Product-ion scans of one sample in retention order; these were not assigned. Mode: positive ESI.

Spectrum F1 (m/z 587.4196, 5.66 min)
- 587.4198 0.10
- 570.3925 0.04
- 569.3899 0.13
- 200.1714 0.14
- 199.1682 1.00
- 177.1109 0.02
- 133.0850 0.05
- 89.0585 0.05

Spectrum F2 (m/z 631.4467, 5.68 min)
- 631.4446 0.23
- 614.4174 0.06
- 613.4157 0.17
- 200.1717 0.11
- 199.1679 1.00
- 177.1113 0.03
- 133.0847 0.06
- 89.0588 0.04

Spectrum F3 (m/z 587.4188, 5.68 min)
- 587.4208 0.11
- 570.3954 0.05
- 569.3901 0.13
- 200.1718 0.13
- 199.1680 1.00
- 133.0844 0.05
- 89.0581 0.04

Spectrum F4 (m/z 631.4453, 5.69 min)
- 631.4463 0.15
- 614.4156 0.03
- 613.4139 0.12
- 200.1715 0.12
- 199.1682 1.00
- 177.1103 0.03
- 133.0845 0.05
- 89.0589 0.06

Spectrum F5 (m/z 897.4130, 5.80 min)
- 897.4083 1.00
- 894.8159 0.10
- 894.5559 0.12
- 894.5018 0.10
- 869.1730 0.10
- 868.6334 0.12
- 840.2664 0.11
- 839.3806 0.12
- 838.4042 0.16
- 837.4034 0.13
- 817.4232 0.10
- 777.3674 0.11
- 726.4078 0.10
- 597.3104 0.12
- 474.1897 0.10
- 446.9542 0.11
- 440.1044 0.11
- 397.2435 0.17
- 337.2040 0.17
- 245.1557 0.10
- 227.1912 0.14
- 197.1378 0.10
- 159.1199 0.16
- 157.0973 0.13
- 141.0776 0.12
- 133.0976 0.21
- 131.0690 0.10
- 130.0909 0.09

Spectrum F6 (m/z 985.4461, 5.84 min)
- 983.4384 0.99
- 982.4417 0.53
- 981.4340 0.61
- 966.5910 0.39
- 925.3961 1.00
- 924.9555 0.48
- 924.4233 0.52
- 908.6459 0.37
- 876.6847 0.49
- 866.3915 0.48
- 819.2623 0.43
- 803.3751 0.62
- 719.6785 0.41
- 644.0041 0.51
- 595.2753 0.44
- 563.3002 0.97
- 553.6996 0.42
- 396.7321 0.47
- 363.2292 0.62
- 301.2959 0.35
- 245.1818 0.39
- 209.1298 0.57
- 203.9783 0.35
- 185.1314 0.52
- 173.1301 0.49
- 169.1022 0.52
- 166.0713 0.39
- 93.0663 0.52

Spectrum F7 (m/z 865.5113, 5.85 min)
- 865.5146 1.00
- 863.5466 0.11
- 862.6160 0.07
- 862.5607 0.17
- 861.5685 0.15
- 861.5059 0.12
- 781.5336 0.08
- 707.4183 0.07
- 447.1233 0.07
- 442.9467 0.07
- 345.1514 0.08
- 325.2819 0.07
- 284.1696 0.08
- 238.1520 0.07
- 221.1154 0.10
- 215.1248 0.11
- 212.9926 0.06
- 183.1142 0.09
- 178.9528 0.08
- 172.1432 0.08
- 171.1306 0.13
- 148.1210 0.14
- 144.0738 0.09
- 133.0838 0.07
- 131.0807 0.07
- 124.0770 0.15
- 115.9594 0.07
- 96.0895 0.07

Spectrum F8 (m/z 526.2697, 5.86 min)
- 526.2711 1.00
- 524.2891 0.22
- 523.2837 0.74
- 511.3779 0.06
- 511.2949 0.06
- 466.2468 0.14
- 465.2444 0.67
- 463.2651 0.24
- 412.1635 0.07
- 411.1670 0.08
- 405.2255 0.73
- 403.2419 0.14
- 351.1389 0.08
- 346.2064 0.07
- 345.2038 0.52
- 284.2057 0.05
- 263.1963 0.07
- 203.1803 0.10
- 177.1114 0.07
- 175.1478 0.05
- 161.1306 0.07
- 149.1312 0.06
- 147.1180 0.09
- 133.0982 0.12
- 119.0839 0.06
- 105.0668 0.09
- 95.0843 0.06
- 89.0574 0.11

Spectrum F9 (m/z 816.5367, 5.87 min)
- 816.5277 0.84
- 813.5207 0.13
- 813.4058 0.12
- 813.3491 0.12
- 756.3491 0.15
- 755.3956 0.11
- 737.5027 0.18
- 488.1032 0.10
- 450.1590 0.13
- 435.2168 0.12
- 386.2607 0.10
- 385.1720 0.12
- 309.2282 0.12
- 281.2481 0.30
- 259.1457 0.13
- 241.1516 0.11
- 227.1964 0.10
- 215.1299 0.51
- 199.1674 0.11
- 195.9857 0.13
- 177.0555 0.10
- 175.0891 0.11
- 172.1446 0.12
- 171.1362 1.00
- 155.0985 0.10
- 133.0846 0.21
- 117.0934 0.14
- 95.8977 0.11

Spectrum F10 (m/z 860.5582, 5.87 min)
- 860.5618 0.38
- 858.5305 0.09
- 856.4117 0.10
- 855.9511 0.08
- 843.4730 0.09
- 793.9489 0.09
- 781.5417 0.12
- 472.2957 0.08
- 427.1802 0.08
- 387.2548 0.09
- 387.2079 0.10
- 339.2553 0.09
- 327.2084 0.08
- 281.2464 0.13
- 259.1553 0.12
- 241.1381 0.09
- 222.1503 0.09
- 216.1190 0.09
- 215.1238 0.52
- 212.1335 0.10
- 199.1668 0.08
- 199.1230 0.08
- 197.1162 0.09
- 172.1458 0.09
- 171.1358 1.00
- 166.8824 0.09
- 133.0832 0.17
- 86.0963 0.09

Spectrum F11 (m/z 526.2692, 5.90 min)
- 526.2709 0.77
- 524.2913 0.14
- 523.2861 0.11
- 512.3861 0.12
- 511.3835 0.29
- 466.2485 0.22
- 465.2454 1.00
- 464.2754 0.06
- 463.2650 0.09
- 411.1654 0.06
- 406.2269 0.23
- 405.2253 0.59
- 371.2281 0.15
- 345.2002 0.38
- 285.1799 0.07
- 281.2111 0.06
- 263.1985 0.08
- 221.1318 0.15
- 204.1849 0.09
- 203.1783 0.35
- 177.1143 0.06
- 161.1278 0.11
- 147.1132 0.17
- 133.0973 0.19
- 121.1006 0.10
- 119.0825 0.11
- 109.0983 0.11
- 89.0582 0.24

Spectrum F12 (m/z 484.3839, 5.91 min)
- 484.3872 0.87
- 469.3586 0.07
- 468.3667 0.21
- 467.3591 1.00
- 441.1246 0.05
- 418.6600 0.05
- 407.2415 0.06
- 406.2477 0.06
- 402.1679 0.05
- 401.1757 0.08
- 328.2124 0.07
- 327.1988 0.71
- 324.2175 0.05
- 317.0231 0.04
- 283.1700 0.09
- 273.2378 0.14
- 273.1949 0.04
- 245.9851 0.04
- 229.2190 0.12
- 221.1381 0.05
- 199.1285 0.05
- 177.1125 0.16
- 143.0336 0.06
- 141.1641 0.11
- 133.0854 0.78
- 99.1142 0.08
- 89.0581 0.69
- 85.0982 0.10

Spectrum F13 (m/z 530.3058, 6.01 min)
- 528.4061 0.82
- 528.3385 0.36
- 527.3156 0.45
- 511.3771 0.67
- 490.3100 0.39
- 487.1803 0.46
- 409.2550 0.38
- 395.2416 0.84
- 310.1994 0.33
- 265.1663 0.37
- 259.2030 0.38
- 229.1901 0.88
- 193.1963 0.34
- 177.1086 0.51
- 173.1301 0.84
- 169.0999 0.48
- 155.0984 0.39
- 145.0967 0.53
- 144.0750 0.82
- 134.0874 0.39
- 133.0863 0.62
- 131.0849 0.34
- 121.1024 1.00
- 120.0857 0.32
- 115.0514 0.34
- 102.0681 0.32
- 95.0849 0.69
- 89.0573 0.83

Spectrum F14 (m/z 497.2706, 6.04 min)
- 497.2702 1.00
- 495.2573 0.22
- 494.3098 0.08
- 446.7819 0.08
- 446.3012 0.14
- 437.2491 0.21
- 377.2300 0.20
- 377.1277 0.08
- 333.2535 0.10
- 317.2042 0.13
- 315.1667 0.09
- 300.1875 0.12
- 282.2512 0.08
- 227.2019 0.09
- 213.1884 0.21
- 179.1425 0.08
- 161.1290 0.09
- 149.1334 0.12
- 148.0839 0.11
- 137.0895 0.09
- 135.1170 0.17
- 133.0847 0.11
- 121.0997 0.09
- 110.1043 0.08
- 109.0941 0.10
- 105.0679 0.16
- 99.1158 0.08
- 95.0862 0.16

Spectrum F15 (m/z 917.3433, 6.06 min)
- 914.6098 0.05
- 913.5535 0.04
- 913.4681 0.04
- 841.4772 0.03
- 741.4979 0.03
- 713.6370 0.04
- 677.9973 0.03
- 635.3403 0.03
- 579.1487 0.14
- 578.1393 0.31
- 577.1339 1.00
- 564.0126 0.04
- 533.1063 0.05
- 423.2964 0.04
- 386.0890 0.04
- 385.1931 0.03
- 385.0836 0.04
- 345.2514 0.05
- 331.2332 0.03
- 237.1316 0.04
- 193.0485 0.10
- 177.0869 0.03
- 164.1118 0.03
- 163.1096 0.03
- 156.0898 0.03
- 149.0255 0.09
- 145.0982 0.04
- 133.1004 0.06

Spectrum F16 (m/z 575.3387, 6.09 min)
- 575.3402 1.00
- 573.3560 0.19
- 572.3943 0.08
- 532.3224 0.05
- 530.5612 0.05
- 530.3135 0.05
- 495.3324 0.05
- 493.1322 0.05
- 477.2609 0.05
- 466.2454 0.05
- 447.2315 0.05
- 385.0936 0.05
- 346.9220 0.05
- 327.1622 0.05
- 287.1703 0.05
- 276.1508 0.07
- 221.1345 0.06
- 214.1196 0.05
- 211.2010 0.05
- 199.1667 0.06
- 193.0420 0.15
- 177.1108 0.13
- 149.0220 0.19
- 143.0685 0.05
- 131.0687 0.05
- 124.0784 0.05
- 113.0659 0.05
- 89.0632 0.10

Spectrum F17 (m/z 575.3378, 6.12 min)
- 575.3389 1.00
- 573.3574 0.13
- 572.3973 0.07
- 570.3764 0.05
- 547.3265 0.03
- 403.2030 0.04
- 386.2212 0.04
- 385.2209 0.03
- 385.0973 0.05
- 311.1853 0.05
- 303.1645 0.03
- 267.1537 0.03
- 247.2086 0.06
- 246.1537 0.04
- 222.1512 0.04
- 221.1386 0.08
- 199.1337 0.04
- 193.0510 0.04
- 188.1010 0.07
- 177.1149 0.06
- 149.0224 0.07
- 147.0795 0.06
- 144.0772 0.07
- 133.0832 0.14
- 121.0583 0.04
- 95.0473 0.03
- 89.0598 0.19
- 87.0414 0.05

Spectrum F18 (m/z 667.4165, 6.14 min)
- 667.4127 0.52
- 665.7581 0.55
- 665.4274 0.57
- 665.1048 0.23
- 664.3990 0.45
- 660.0788 0.27
- 658.4413 0.20
- 633.4521 0.15
- 335.2548 0.17
- 320.1824 0.14
- 297.2402 0.37
- 276.1647 0.15
- 265.1617 0.20
- 247.2034 0.31
- 243.1273 0.16
- 227.2012 0.13
- 221.1357 0.39
- 199.1221 0.20
- 192.1054 0.15
- 188.1158 0.13
- 177.1107 1.00
- 166.0901 0.20
- 133.0840 0.84
- 124.0770 0.14
- 117.0869 0.13
- 102.0646 0.14
- 89.0581 0.61
- 85.0998 0.37

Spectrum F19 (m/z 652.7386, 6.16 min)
- 652.7375 1.00
- 651.0858 0.38
- 650.7477 0.47
- 646.7210 0.14
- 645.7343 0.16
- 645.4073 0.20
- 645.0690 0.13
- 451.2277 0.18
- 311.2018 0.15
- 292.2352 0.14
- 291.2325 0.22
- 276.1575 0.14
- 247.2055 0.30
- 243.1498 0.14
- 227.2012 0.24
- 221.1368 0.31
- 210.1148 0.23
- 190.1194 0.14
- 188.1010 0.19
- 177.1111 0.59
- 166.0903 0.15
- 144.0771 0.18
- 133.0840 0.87
- 127.1459 0.15
- 117.0894 0.17
- 89.0585 0.66
- 87.0427 0.22
- 85.1004 0.19

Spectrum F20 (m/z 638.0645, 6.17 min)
- 638.0578 0.73
- 636.4050 0.55
- 636.0735 0.38
- 632.3866 0.19
- 631.0728 0.16
- 630.7311 0.24
- 630.3995 0.12
- 495.2557 0.13
- 451.2261 0.14
- 407.1990 0.18
- 311.1998 0.15
- 298.1688 0.15
- 291.2289 0.18
- 265.1618 0.14
- 254.1406 0.16
- 247.2042 0.31
- 227.1964 0.17
- 221.1366 0.31
- 210.1185 0.15
- 188.1006 0.20
- 177.1111 0.55
- 133.0847 1.00
- 127.1460 0.14
- 124.0804 0.16
- 121.0622 0.12
- 89.0583 0.64
- 87.0430 0.27
- 85.0991 0.20

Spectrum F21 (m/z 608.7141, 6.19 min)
- 608.7058 0.75
- 607.0538 0.28
- 606.7217 0.44
- 602.7000 0.21
- 601.7115 0.16
- 601.0478 0.30
- 451.2311 0.22
- 407.2057 0.16
- 311.2038 0.15
- 291.2274 0.25
- 254.1406 0.19
- 247.2042 0.31
- 232.1283 0.19
- 227.1989 0.16
- 221.1371 0.42
- 188.1025 0.24
- 177.1115 0.64
- 166.0901 0.24
- 165.0881 0.15
- 155.0988 0.19
- 146.0930 0.16
- 144.0751 0.17
- 133.0845 0.90
- 127.1475 0.23
- 121.0643 0.35
- 89.0583 1.00
- 87.0428 0.22
- 85.0994 0.28

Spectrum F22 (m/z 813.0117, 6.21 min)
- 813.0120 1.00
- 811.0375 0.66
- 810.5328 0.54
- 802.0261 0.07
- 451.2293 0.10
- 407.2049 0.10
- 397.2433 0.07
- 335.2625 0.11
- 291.2312 0.32
- 287.1769 0.06
- 248.2075 0.10
- 247.2061 0.32
- 227.1987 0.44
- 221.1372 0.22
- 199.1241 0.10
- 177.1113 0.28
- 175.0966 0.12
- 165.0895 0.12
- 144.0776 0.10
- 134.0872 0.09
- 133.0845 0.58
- 127.1464 0.08
- 124.0797 0.11
- 121.0637 0.10
- 117.0900 0.10
- 89.0581 0.52
- 87.0423 0.16
- 85.0995 0.11

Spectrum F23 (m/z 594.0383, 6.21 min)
- 594.0325 0.40
- 592.3504 0.29
- 592.0493 0.31
- 588.0292 0.19
- 495.2575 0.16
- 451.2268 0.20
- 407.2047 0.18
- 377.2391 0.14
- 311.1982 0.14
- 291.2311 0.26
- 265.1654 0.17
- 254.1437 0.15
- 247.2054 0.25
- 227.1998 0.26
- 221.1364 0.36
- 188.1003 0.18
- 177.1108 0.76
- 166.0882 0.25
- 165.0887 0.16
- 155.0989 0.19
- 146.0921 0.15
- 133.0844 0.89
- 127.1464 0.15
- 121.0631 0.17
- 102.0659 0.18
- 89.0583 1.00
- 87.0429 0.14
- 85.0999 0.28

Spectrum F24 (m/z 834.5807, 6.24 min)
- 834.5800 0.47
- 817.5549 0.03
- 228.2031 0.14
- 227.1994 1.00
- 177.1106 0.03
- 133.0845 0.09
- 89.0585 0.08

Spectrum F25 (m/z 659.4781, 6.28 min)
- 659.4777 0.15
- 642.4533 0.03
- 641.4480 0.08
- 228.2026 0.15
- 227.1994 1.00
- 177.1099 0.03
- 133.0847 0.06
- 89.0583 0.05

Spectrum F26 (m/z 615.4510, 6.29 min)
- 615.4509 0.19
- 598.4251 0.06
- 597.4205 0.17
- 228.2028 0.16
- 227.1994 1.00
- 177.1103 0.03
- 133.0843 0.06
- 89.0586 0.05

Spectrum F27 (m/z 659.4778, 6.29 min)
- 659.4783 0.15
- 642.4502 0.03
- 641.4469 0.08
- 228.2029 0.15
- 227.1994 1.00
- 133.0845 0.06
- 89.0586 0.05

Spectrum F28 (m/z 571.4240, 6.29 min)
- 571.4248 0.08
- 554.3981 0.04
- 553.3948 0.13
- 228.2028 0.15
- 227.1996 1.00
- 133.0844 0.04
- 89.0582 0.04

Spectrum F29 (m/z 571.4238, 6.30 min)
- 571.4246 0.12
- 554.3975 0.06
- 553.3945 0.19
- 228.2029 0.16
- 227.1995 1.00
- 177.1106 0.02
- 133.0843 0.04
- 89.0586 0.04

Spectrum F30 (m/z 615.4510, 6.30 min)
- 615.4514 0.12
- 598.4224 0.03
- 597.4211 0.10
- 228.2026 0.16
- 227.1994 1.00
- 177.1105 0.02
- 133.0845 0.05
- 89.0584 0.04

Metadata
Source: Homo sapiens
MS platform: maXis impact HD
Study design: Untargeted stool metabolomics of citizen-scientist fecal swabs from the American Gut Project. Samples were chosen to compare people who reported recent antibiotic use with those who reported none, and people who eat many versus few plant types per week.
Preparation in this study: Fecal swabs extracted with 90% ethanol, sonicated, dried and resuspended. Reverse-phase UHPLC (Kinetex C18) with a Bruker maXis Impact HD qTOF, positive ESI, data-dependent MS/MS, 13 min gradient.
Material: stool (fecal swab)
Extract: 90% ethanol-water
Method: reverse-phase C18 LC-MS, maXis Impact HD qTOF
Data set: American Gut Phase 1 - Metabolomics
